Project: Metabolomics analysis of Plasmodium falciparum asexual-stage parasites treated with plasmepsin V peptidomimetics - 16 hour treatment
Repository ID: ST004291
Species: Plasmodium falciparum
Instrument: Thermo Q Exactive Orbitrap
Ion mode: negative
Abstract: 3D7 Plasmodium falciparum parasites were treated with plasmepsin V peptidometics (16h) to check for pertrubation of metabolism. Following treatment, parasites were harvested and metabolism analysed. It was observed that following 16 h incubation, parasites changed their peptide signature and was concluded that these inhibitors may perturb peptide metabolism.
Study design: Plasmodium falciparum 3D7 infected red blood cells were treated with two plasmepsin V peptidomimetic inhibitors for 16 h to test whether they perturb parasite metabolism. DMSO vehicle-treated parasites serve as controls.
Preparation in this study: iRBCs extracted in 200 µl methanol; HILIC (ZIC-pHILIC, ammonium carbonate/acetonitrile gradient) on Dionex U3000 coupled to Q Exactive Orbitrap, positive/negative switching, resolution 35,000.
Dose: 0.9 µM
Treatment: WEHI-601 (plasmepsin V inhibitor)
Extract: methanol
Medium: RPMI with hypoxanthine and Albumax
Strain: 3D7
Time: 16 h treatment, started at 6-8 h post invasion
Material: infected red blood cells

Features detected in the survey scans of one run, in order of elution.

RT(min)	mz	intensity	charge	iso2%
17.33	376.023	1.0e5	-	-
17.33	741.504	7.8e4	1	-
17.35	709.039	6.2e4	-	-
17.35	426.022	5.8e4	-	-
17.38	687.059	2.4e5	1	28
17.38	725.014	1.5e5	1	39
17.38	747.080	9.2e4	1	-
17.38	822.993	7.4e4	1	58
17.38	633.128	7.2e4	1	-
17.40	785.037	9.1e4	1	24
17.42	713.477	8.3e4	-	-
17.42	671.084	6.4e4	1	-
17.43	709.125	7.1e4	1	-
17.45	543.943	6.5e4	-	-
17.45	527.959	6.2e4	-	-
17.50	222.942	2.2e5	-	-
17.50	320.920	6.7e4	-	-
17.52	358.875	5.8e4	-	-
17.57	203.104	1.2e5	1	-
17.58	317.147	8.2e4	1	-
17.60	236.024	8.2e4	-	-
17.60	356.821	6.6e4	-	-
17.63	256.864	2.1e5	-	-
17.63	312.832	5.9e4	-	-
17.75	94.981	3.1e5	-	-
17.75	261.073	8.1e4	-	-
17.75	96.960	6.2e4	-	-
17.78	247.057	2.7e5	1	-
17.78	292.842	8.7e4	-	-
17.78	229.047	5.8e4	-	-
17.85	138.942	1.6e5	-	-
17.85	156.952	6.3e4	-	-
17.85	88.988	5.7e4	-	-
17.87	200.942	9.4e4	-	-
17.87	260.880	6.3e4	-	-
17.89	588.076	1.3e5	1	-
17.90	236.874	8.4e4	-	-
17.94	174.918	2.3e5	-	-
17.94	194.947	1.9e5	-	-
17.94	232.903	1.8e5	-	-
17.94	204.914	1.3e5	-	-
17.94	208.894	8.8e4	-	-
17.95	182.932	7.3e4	-	-
17.97	172.917	1.5e5	-	-
18.02	216.929	9.9e4	-	-
18.02	240.890	9.3e4	-	-
18.07	176.936	8.3e4	-	-
18.07	136.962	5.8e4	-	-
18.12	158.944	6.5e4	-	-
18.19	166.023	9.8e4	-	-
18.22	90.971	8.8e4	-	-
18.24	244.953	5.5e4	-	-
18.25	174.947	1.3e5	-	-
18.27	168.981	5.7e4	-	-
18.29	254.875	8.9e4	-	-
18.30	541.324	2.4e5	1	-
18.30	90.971	8.6e4	-	-
18.32	232.893	1.4e5	-	-
18.37	190.883	7.1e4	-	-
18.41	275.018	1.6e5	-	-
18.46	264.942	1.3e5	-	-
18.47	604.070	1.9e5	-	-
18.49	775.468	3.2e5	1	16
18.51	392.018	1.5e5	1	13
18.51	176.527	1.3e5	2	-
18.51	388.935	1.1e5	-	-
18.52	186.965	1.2e5	-	-
18.52	511.967	6.6e4	1	25
18.54	282.953	2.1e5	-	-
18.54	272.914	5.7e4	-	-
18.56	452.029	2.8e5	1	14
18.56	489.985	2.3e5	1	15
18.56	474.011	2.2e5	1	10
18.56	376.044	1.8e5	-	-
18.56	609.938	8.3e4	1	26
18.56	372.985	8.1e4	-	-
18.57	587.952	9.2e4	1	29
18.57	270.925	6.3e4	-	-
18.57	550.001	6.2e4	-	-
18.59	571.979	1.0e5	-	-
18.59	246.977	8.5e4	-	-
18.60	196.932	1.4e5	-	-
18.60	194.898	5.7e4	-	-
18.62	218.905	9.1e4	-	-
18.64	173.009	2.7e5	-	-
18.64	98.956	2.0e5	-	-
18.64	323.128	1.8e5	-	-
18.64	352.832	1.7e5	-	-
18.64	195.927	1.2e5	-	-
18.64	450.803	8.4e4	-	-
18.64	129.019	7.4e4	-	-
18.64	232.874	6.3e4	-	-
18.64	368.806	5.6e4	-	-
18.65	174.938	2.8e5	-	-
18.65	314.877	1.5e5	-	-
18.65	330.851	1.4e5	-	-
18.65	200.987	9.2e4	-	-
18.65	176.917	8.5e4	-	-
18.65	488.757	6.5e4	-	-
18.67	254.865	1.3e5	-	-
